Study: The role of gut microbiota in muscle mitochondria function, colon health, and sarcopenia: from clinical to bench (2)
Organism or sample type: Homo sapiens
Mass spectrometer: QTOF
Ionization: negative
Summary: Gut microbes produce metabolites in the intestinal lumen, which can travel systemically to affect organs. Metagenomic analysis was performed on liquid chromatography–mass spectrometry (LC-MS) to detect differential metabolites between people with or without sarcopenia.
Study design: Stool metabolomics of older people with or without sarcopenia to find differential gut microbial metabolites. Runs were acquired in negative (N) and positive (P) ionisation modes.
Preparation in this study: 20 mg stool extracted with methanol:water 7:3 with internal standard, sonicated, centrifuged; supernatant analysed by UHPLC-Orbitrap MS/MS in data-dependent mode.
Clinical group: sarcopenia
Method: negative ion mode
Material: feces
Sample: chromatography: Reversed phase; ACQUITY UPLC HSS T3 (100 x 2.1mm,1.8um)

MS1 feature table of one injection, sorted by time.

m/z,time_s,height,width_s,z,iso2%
786.839,568,3.4e2,5,-,-
500.912,569,3.6e2,19,-,-
612.893,569,2.3e2,4,-,-
269.212,569,5.2e2,20,-,-
211.170,571,3.6e2,3,-,-
146.966,574,1.4e3,103,-,-
194.989,574,2.8e2,4,-,-
199.170,574,9.8e2,4,-,-
255.791,574,2.7e2,4,-,-
253.793,575,3.8e2,14,-,-
205.159,575,1.8e3,3,-,-
119.948,576,3.2e2,6,-,-
538.327,578,1.3e3,7,1,-
249.962,578,2.8e2,8,-,-
164.837,579,2.5e2,4,-,-
160.936,580,3.1e2,7,-,-
194.989,580,2.6e2,2,-,-
281.248,581,1.3e3,12,-,-
535.308,581,1.2e3,6,1,-
199.851,581,4.4e2,13,-,-
227.201,582,4.3e2,22,-,-
432.277,583,3.9e2,3,-,-
101.925,583,4.7e2,20,-,-
469.330,584,4.8e2,2,-,-
379.314,584,4.5e2,3,-,-
342.264,584,4.8e2,6,-,-
403.279,585,6.9e2,3,-,-
405.260,585,4.7e2,4,-,-
457.291,585,4.7e2,4,-,-
555.297,585,4.1e2,6,-,-
433.247,585,3.7e2,2,-,-
515.205,585,3.1e2,2,-,-
460.266,585,7.2e2,4,-,-
376.261,585,7.1e2,3,-,-
250.144,585,3.2e2,3,-,-
269.210,587,3.6e2,2,-,-
59.015,587,3.7e2,3,-,-
174.966,588,3.9e2,4,-,-
476.276,589,3.6e2,4,-,-
435.232,589,4.9e2,6,-,-
983.990,589,3.2e2,10,-,-
103.977,590,8.2e2,74,-,-
439.175,590,4.1e2,4,-,-
160.936,590,2.5e2,2,-,-
399.183,591,8.7e2,3,-,-
236.816,591,4.2e2,17,-,-
234.819,591,1.3e3,21,-,-
621.505,591,1.1e3,4,1,-
153.868,591,1.0e3,6,-,-
357.217,591,8.6e2,5,-,-
155.865,591,6.3e2,17,-,-
138.890,591,6.3e2,4,-,-
266.150,592,3.3e2,4,-,-
311.168,592,2.9e2,3,-,-
381.260,593,1.2e3,6,-,-
253.793,594,5.4e2,22,-,-
255.791,594,3.6e2,11,-,-
101.002,594,3.3e2,7,-,-
197.963,594,5.7e2,131,-,-
296.267,595,4.1e2,4,-,-
373.273,595,7.4e2,3,-,-
201.906,596,6.1e2,83,-,-
382.294,596,3.6e2,2,-,-
256.845,596,3.5e2,6,-,-
433.294,596,3.2e2,2,-,-
141.016,598,4.5e2,11,-,-
983.990,598,3.0e2,5,-,-
612.893,598,3.0e2,19,-,-
227.201,599,6.6e2,11,-,-
101.925,599,3.8e2,7,-,-
59.015,600,3.6e2,11,-,-
585.348,600,3.0e2,3,-,-
275.201,601,1.8e3,3,-,-
174.967,602,3.2e2,14,-,-
217.854,602,2.7e2,3,-,-
256.845,604,2.9e2,6,-,-
154.945,605,4.7e2,4,-,-
199.850,605,4.0e2,21,-,-
382.219,605,1.1e3,4,-,-
379.246,605,7.6e2,4,-,-
355.201,605,3.8e2,2,-,-
255.791,606,2.9e2,2,-,-
236.816,609,3.5e2,6,-,-
371.258,609,3.2e2,10,-,-
307.203,610,6.5e2,4,-,-
158.908,610,3.4e2,5,-,-
311.168,610,3.1e2,5,-,-
212.910,611,5.0e2,111,-,-
459.341,611,3.8e2,5,-,-
557.291,612,6.1e2,2,-,-
410.291,612,3.4e2,2,-,-
160.937,612,3.0e2,5,-,-
841.665,612,1.2e3,3,1,45
251.200,613,5.1e2,2,-,-
612.893,613,3.4e2,5,-,-
983.989,616,2.8e2,3,-,-
255.791,617,3.7e2,4,-,-
174.967,618,2.8e2,5,-,-
481.297,618,3.5e2,8,-,-
217.854,619,3.3e2,4,-,-
786.841,620,2.8e2,4,-,-
256.845,622,3.1e2,6,-,-
59.015,624,5.9e2,5,-,-
101.925,624,3.4e2,7,-,-
138.890,624,3.6e2,4,-,-
337.193,625,7.7e2,3,-,-
386.193,625,4.9e2,3,-,-
365.265,627,4.2e2,5,-,-
253.793,628,5.8e2,23,-,-
255.790,629,3.6e2,9,-,-
217.854,629,3.5e2,4,-,-
174.967,629,3.3e2,9,-,-
235.820,630,4.3e2,22,-,-
955.967,631,4.7e2,39,-,-
285.242,633,1.3e3,5,-,-
389.245,633,8.5e2,3,-,-
311.167,633,3.4e2,21,-,-
101.925,633,4.6e2,15,-,-
321.219,634,5.3e2,4,-,-
271.227,634,5.1e2,4,-,-
249.963,634,4.1e2,41,-,-
319.239,634,4.0e2,9,-,-
113.926,635,4.6e2,9,-,-
199.850,635,5.4e2,28,-,-
174.967,635,3.2e2,4,-,-
155.865,636,4.9e2,28,-,-
383.188,636,5.4e2,8,-,-
159.920,636,3.4e2,9,-,-
234.819,636,1.8e3,17,-,-
138.890,636,7.2e2,11,-,-
114.990,637,2.6e2,6,-,-
227.201,638,3.6e2,2,-,-
160.938,639,4.0e2,10,-,-
599.365,643,1.0e3,13,1,-
654.305,643,3.6e2,15,-,-
159.918,644,2.8e2,7,-,-
327.232,645,1.0e3,3,-,-
363.208,645,3.3e2,2,-,-
483.241,647,2.3e2,2,-,-
174.967,648,3.2e2,12,-,-
786.839,649,2.9e2,6,-,-
253.216,649,7.4e2,4,-,-
983.989,651,4.3e2,82,-,-
309.279,652,2.9e2,5,-,-
311.167,653,6.8e2,15,-,-
253.794,653,4.1e2,11,-,-
235.820,655,4.4e2,17,-,-
114.990,656,3.5e2,5,-,-
241.216,657,1.6e3,4,1,-
482.301,659,2.9e2,4,-,-
190.944,659,2.7e2,4,-,-
236.816,660,6.9e2,29,-,-
138.890,662,7.8e2,5,-,-
162.914,662,7.5e2,22,-,-
329.247,662,3.7e2,2,-,-
365.245,662,1.1e3,3,-,-
258.863,662,7.2e2,18,-,-
84.939,662,6.9e2,3,-,-
340.866,662,6.0e2,2,-,-
199.850,662,5.5e2,27,-,-
180.842,662,4.1e2,2,-,-
455.209,663,1.3e3,2,-,-
216.853,663,1.3e3,3,-,-
529.119,663,1.2e3,2,-,-
156.944,663,1.1e3,4,-,-
555.134,663,8.2e2,2,-,-
97.932,663,6.8e2,5,-,-
159.919,663,5.9e2,15,-,-
770.861,663,4.3e2,163,-,-
178.844,663,4.1e2,2,-,-
83.931,663,4.5e2,4,-,-
113.926,664,5.7e2,22,-,-
249.963,666,4.6e2,77,-,-
235.819,668,4.0e2,12,-,-
481.297,671,9.7e2,20,-,-
174.967,672,4.5e2,6,-,-
253.794,675,3.4e2,8,-,-
469.912,675,3.0e2,9,-,-
305.248,677,6.6e2,3,-,-
114.989,677,3.3e2,16,-,-
786.838,678,4.3e2,21,-,-
982.987,678,1.8e3,610,-,-
284.931,679,6.7e2,92,-,-
293.178,682,4.4e2,18,-,-
339.199,682,4.7e2,12,-,-
466.306,682,3.7e2,22,-,-
174.967,683,3.8e2,5,-,-
112.933,683,2.8e2,4,-,-
325.183,684,7.3e2,21,-,-
248.902,684,4.9e2,6,-,-
529.866,685,6.0e2,102,-,-
465.303,685,1.2e3,22,-,-
469.912,685,3.3e2,7,-,-
114.989,686,3.9e2,5,-,-
955.967,686,2.4e2,5,-,-
110.984,688,1.2e3,91,-,-
612.893,688,4.0e2,78,-,-
364.938,689,7.2e2,112,-,-
153.867,689,3.3e2,6,-,-
174.967,690,3.8e2,8,-,-
514.891,691,1.1e3,165,-,-
258.864,692,4.3e2,5,-,-
84.939,692,2.9e2,4,-,-
132.900,693,1.5e3,7,-,-
363.941,693,8.9e2,162,-,-
355.156,693,7.8e2,3,-,-
162.914,693,4.2e2,6,-,-
160.939,694,4.5e2,8,-,-
255.232,695,1.6e3,7,-,-
768.861,695,4.3e2,196,-,-
628.869,695,2.8e2,4,-,-
612.893,698,3.5e2,29,-,-
393.892,698,1.5e3,155,-,-
325.183,698,3.2e2,7,-,-
469.911,698,3.1e2,3,-,-
197.962,699,3.9e2,4,-,-
103.977,699,3.3e2,3,-,-
60.988,700,5.8e2,174,-,-
786.839,700,3.1e2,12,-,-
650.865,702,5.5e2,134,-,-
317.224,702,3.8e2,4,-,-
138.890,702,3.5e2,10,-,-
216.853,703,7.4e2,2,-,-
243.916,703,3.8e2,8,-,-
162.914,703,3.5e2,4,-,-
282.251,703,7.0e2,15,-,-
156.944,703,6.7e2,12,-,-
347.258,703,6.3e2,7,-,-
447.182,703,4.9e2,2,-,-
97.932,703,3.7e2,8,-,-
258.863,704,4.7e2,4,-,-
84.939,704,3.4e2,4,-,-
634.888,705,6.2e2,73,-,-
174.967,705,4.0e2,31,-,-
469.911,705,2.7e2,3,-,-
204.970,706,6.8e2,62,-,-
258.864,707,3.6e2,5,-,-
299.905,708,2.8e2,6,-,-
84.938,708,3.2e2,5,-,-
955.967,708,2.3e2,5,-,-
162.914,709,2.9e2,2,-,-
381.172,709,1.3e3,2,-,-
268.953,709,8.9e2,152,-,-
248.904,710,4.8e2,7,-,-
393.276,710,3.6e2,3,-,-
1036.991,711,6.3e2,194,-,-
656.881,711,2.5e2,3,-,-
520.908,712,9.4e2,164,-,-
499.915,713,6.2e2,136,-,-
628.870,713,2.7e2,13,-,-
307.263,714,6.1e2,3,-,-
955.970,714,2.8e2,3,-,-
190.944,715,3.1e2,5,-,-
500.912,715,4.5e2,153,-,-
786.839,715,3.5e2,6,-,-
113.989,716,1.8e3,135,-,-
373.273,716,3.3e2,4,-,-
226.977,717,7.7e2,58,-,-
983.988,718,2.8e2,8,-,-
114.990,718,4.0e2,31,-,-
299.906,720,2.3e2,5,-,-
466.304,721,2.3e2,4,-,-
161.914,722,1.6e3,5,-,-
212.909,724,3.3e2,2,-,-
197.962,724,1.5e3,2,-,-
103.977,724,1.3e3,3,-,-
201.906,724,1.3e3,2,-,-
156.944,724,8.4e2,4,-,-
84.939,724,6.2e2,4,-,-
97.931,724,5.9e2,3,-,-
485.279,724,5.6e2,2,-,-
79.958,724,5.6e2,3,-,-
101.002,725,1.4e3,4,-,-
118.969,725,6.3e2,2,-,-
445.253,726,8.6e2,2,-,-
138.019,726,6.6e2,4,-,-
351.250,726,6.5e2,2,-,-
358.994,726,5.1e2,2,-,-
527.256,726,4.9e2,2,-,-
276.991,726,4.8e2,2,-,-
337.235,726,3.5e2,2,-,-
255.232,727,7.7e2,4,-,-
279.233,727,6.1e2,3,-,-
381.008,727,1.4e3,2,-,-
365.030,727,9.1e2,2,-,-
86.929,727,8.9e2,2,-,-
269.248,727,8.6e2,6,-,-
283.262,727,4.8e2,4,-,-
181.071,727,4.0e2,6,-,-
201.957,728,1.0e3,2,-,-
466.306,728,3.7e2,4,-,-
441.016,728,1.7e3,2,-,-
346.011,728,1.1e3,2,-,-
538.995,728,5.9e2,6,-,-
501.025,729,1.8e3,2,1,-
157.036,729,1.1e3,3,-,-
599.004,729,9.3e2,2,-,-
397.008,729,7.4e2,2,-,-
674.991,729,1.2e3,2,-,-
756.993,729,8.1e2,2,-,-
334.975,729,6.9e2,7,-,-
774.968,729,4.8e2,2,-,-
618.973,729,4.0e2,3,-,-
772.970,730,1.5e3,3,-,-
536.972,730,1.2e3,3,-,-
156.982,730,1.1e3,6,-,-
694.960,730,7.7e2,3,-,-
710.937,730,6.8e2,3,-,-
554.946,730,5.6e2,4,-,-
982.898,730,4.3e2,2,-,-
930.959,730,4.1e2,2,-,-
696.981,730,4.1e2,5,-,-
202.987,730,3.8e2,8,-,-
708.941,730,1.1e3,3,-,-
848.956,730,1.1e3,2,-,-
790.943,730,8.7e2,3,-,-
175.963,730,8.6e2,7,-,-
129.024,730,6.8e2,4,-,-
568.926,730,5.9e2,3,-,-
866.929,730,5.1e2,2,-,-
352.942,730,4.5e2,9,-,-
634.952,730,4.5e2,4,-,-
792.940,730,4.5e2,3,-,-
396.956,730,4.4e2,5,-,-
570.920,730,4.2e2,3,-,-
650.930,730,4.2e2,4,-,-
632.955,731,9.9e2,4,-,-
377.966,731,9.3e2,8,-,-
174.992,731,7.2e2,9,-,-
370.918,731,7.1e2,6,-,-
386.892,731,5.3e2,5,-,-
388.888,731,5.1e2,5,-,-
652.924,731,4.9e2,3,-,-
350.947,731,4.7e2,12,-,-
368.923,731,1.0e3,5,-,-
212.927,731,9.9e2,8,-,-
238.969,731,8.6e2,5,-,-
190.985,731,4.5e2,3,-,-
428.963,731,3.9e2,5,-,-
177.958,731,3.7e2,3,-,-
221.025,731,3.7e2,5,-,-
380.975,731,3.3e2,3,-,-
770.862,731,3.1e2,8,-,-
270.974,732,9.6e2,10,-,-
474.966,732,8.9e2,7,-,-
414.929,732,6.6e2,5,-,-
413.912,732,6.5e2,6,-,-
131.973,732,6.2e2,5,-,-
381.958,732,5.8e2,8,-,-
510.905,732,3.6e2,6,-,-
240.968,732,3.3e2,3,-,-
263.035,732,4.1e2,4,-,-
529.868,732,3.9e2,5,-,-
176.986,733,8.2e2,9,-,-
372.885,733,4.7e2,8,-,-
231.978,733,4.6e2,5,-,-
316.978,733,5.0e2,9,-,-
346.878,733,3.1e2,5,-,-
254.997,733,3.0e2,3,-,-
210.931,734,1.2e3,9,-,-
237.950,734,1.2e3,8,-,-
107.929,734,3.1e2,3,-,-
379.961,735,1.0e3,9,-,-
204.000,735,9.3e2,11,-,-
361.988,735,7.8e2,9,-,-
212.902,735,6.7e2,9,-,-
352.916,735,9.5e2,10,-,-
296.899,735,2.7e2,3,-,-
274.917,736,6.1e2,12,-,-
370.889,736,5.2e2,7,-,-
143.991,736,3.1e2,5,-,-
127.873,736,5.0e2,8,-,-
190.979,736,3.6e2,7,-,-
103.977,737,6.0e2,7,-,-
188.883,737,5.2e2,9,-,-
434.919,737,3.0e2,5,-,-
61.989,737,9.0e2,9,-,-
276.930,737,6.3e2,9,-,-
186.886,737,5.7e2,6,-,-
213.906,737,5.4e2,6,-,-
101.002,737,4.4e2,9,-,-
129.870,738,5.9e2,6,-,-
178.951,738,5.2e2,8,-,-
242.919,738,3.9e2,3,-,-
146.966,738,1.5e3,5,-,-
206.974,738,4.1e2,4,-,-
240.924,739,9.3e2,5,-,-
150.938,739,6.4e2,8,-,-
214.896,739,6.0e2,11,-,-
114.949,739,3.4e2,8,-,-
254.949,739,8.9e2,10,-,-
148.968,739,5.9e2,11,-,-
170.833,739,5.3e2,4,-,-
172.830,739,4.2e2,4,-,-
279.233,739,4.1e2,8,-,-
159.939,739,3.8e2,6,-,-
194.956,740,1.0e3,9,-,-
189.861,740,9.5e2,4,-,-
216.881,740,8.4e2,4,-,-
160.936,740,4.0e2,2,-,-
